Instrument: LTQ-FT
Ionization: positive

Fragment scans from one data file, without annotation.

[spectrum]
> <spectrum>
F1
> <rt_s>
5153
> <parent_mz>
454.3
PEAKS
{313.4, 531}
{393.2, 34}
{436.2, 999}

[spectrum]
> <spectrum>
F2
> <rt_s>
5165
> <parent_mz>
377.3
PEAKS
{217.2, 60}
{243.2, 41}
{281.2, 54}
{299.2, 169}
{317.3, 125}
{341.1, 40}
{359.2, 999}

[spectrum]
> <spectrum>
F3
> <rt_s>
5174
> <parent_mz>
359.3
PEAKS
{183.1, 41}
{197.2, 70}
{225.2, 34}
{243.2, 310}
{255.2, 38}
{257.3, 62}
{281.3, 999}
{299.2, 582}
{340.6, 107}
{341.3, 504}

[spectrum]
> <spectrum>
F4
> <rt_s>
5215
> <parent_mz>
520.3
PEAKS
{184.0, 755}
{356.7, 21}
{385.2, 20}
{502.4, 999}

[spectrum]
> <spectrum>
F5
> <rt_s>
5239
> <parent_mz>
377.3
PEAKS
{175.1, 73}
{187.2, 92}
{199.2, 50}
{203.1, 54}
{283.4, 278}
{288.3, 36}
{301.2, 994}
{319.3, 999}
{337.2, 44}
{361.1, 956}

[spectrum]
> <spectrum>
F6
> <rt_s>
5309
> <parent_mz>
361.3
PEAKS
{157.1, 24}
{213.1, 21}
{245.3, 490}
{259.3, 100}
{283.3, 999}
{301.2, 708}
{319.4, 57}
{331.2, 22}
{343.3, 368}

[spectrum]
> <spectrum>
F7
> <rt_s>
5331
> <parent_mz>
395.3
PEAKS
{201.1, 75}
{211.1, 98}
{219.2, 64}
{292.3, 25}
{299.1, 126}
{317.3, 999}
{335.1, 21}
{367.2, 31}
{377.2, 69}

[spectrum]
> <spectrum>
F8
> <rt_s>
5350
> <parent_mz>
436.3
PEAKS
{299.3, 637}
{317.4, 899}
{333.3, 584}
{334.4, 305}
{358.3, 999}
{375.3, 230}
{376.3, 492}
{394.4, 640}
{417.5, 291}
{418.3, 872}

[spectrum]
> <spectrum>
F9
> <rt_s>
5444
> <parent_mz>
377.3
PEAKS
{219.0, 44}
{237.0, 160}
{251.0, 49}
{269.1, 46}
{287.1, 74}
{301.1, 513}
{329.2, 999}
{359.3, 61}
{360.3, 48}
{361.1, 46}

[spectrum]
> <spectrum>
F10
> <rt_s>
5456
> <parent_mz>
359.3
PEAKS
{183.2, 47}
{197.2, 35}
{211.2, 55}
{225.3, 44}
{243.3, 319}
{257.1, 81}
{281.3, 999}
{299.2, 735}
{317.4, 92}
{341.4, 771}

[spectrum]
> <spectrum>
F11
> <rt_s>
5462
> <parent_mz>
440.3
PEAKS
{317.3, 999}
{376.9, 241}
{395.0, 780}
{396.4, 21}

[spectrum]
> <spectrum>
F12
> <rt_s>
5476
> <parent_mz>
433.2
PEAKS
{157.0, 81}
{301.3, 166}
{350.4, 95}
{370.4, 166}
{374.4, 999}
{388.2, 356}
{398.3, 64}
{414.3, 94}
{415.5, 158}
{416.4, 741}

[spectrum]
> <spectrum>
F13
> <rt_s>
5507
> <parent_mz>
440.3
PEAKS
{299.3, 30}
{317.2, 999}
{376.6, 46}
{377.2, 182}
{395.1, 361}
{422.4, 35}

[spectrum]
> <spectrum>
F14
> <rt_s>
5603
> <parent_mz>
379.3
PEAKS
{187.2, 29}
{189.2, 98}
{203.2, 30}
{205.1, 41}
{215.2, 38}
{265.2, 29}
{285.3, 323}
{303.2, 361}
{321.2, 999}
{363.1, 529}

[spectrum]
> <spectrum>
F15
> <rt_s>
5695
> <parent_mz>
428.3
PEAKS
{193.1, 26}
{283.3, 40}
{301.3, 177}
{319.2, 999}
{379.3, 57}
{397.3, 74}
{410.4, 22}

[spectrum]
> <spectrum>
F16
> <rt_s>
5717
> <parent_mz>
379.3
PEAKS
{245.3, 59}
{259.4, 30}
{283.3, 71}
{301.2, 999}
{319.4, 313}
{343.2, 28}
{360.6, 48}
{361.4, 281}

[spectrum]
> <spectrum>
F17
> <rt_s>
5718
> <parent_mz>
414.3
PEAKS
{193.1, 26}
{211.2, 25}
{301.3, 71}
{318.7, 72}
{319.3, 999}
{337.0, 29}
{378.6, 25}
{379.3, 136}
{396.7, 92}
{397.3, 334}

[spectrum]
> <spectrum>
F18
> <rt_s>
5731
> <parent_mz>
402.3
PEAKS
{150.1, 122}
{178.1, 233}
{196.1, 399}
{280.2, 167}
{281.3, 131}
{299.4, 250}
{306.4, 131}
{356.6, 95}
{366.4, 111}
{384.3, 999}

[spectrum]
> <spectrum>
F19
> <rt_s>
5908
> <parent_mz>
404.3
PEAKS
{150.0, 31}
{166.0, 22}
{178.0, 224}
{273.3, 58}
{283.3, 68}
{301.3, 126}
{318.4, 60}
{358.3, 101}
{368.3, 57}
{386.4, 999}

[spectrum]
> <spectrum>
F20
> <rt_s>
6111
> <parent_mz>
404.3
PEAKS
{178.1, 21}
{273.4, 26}
{301.4, 64}
{358.4, 80}
{368.4, 100}
{386.3, 999}
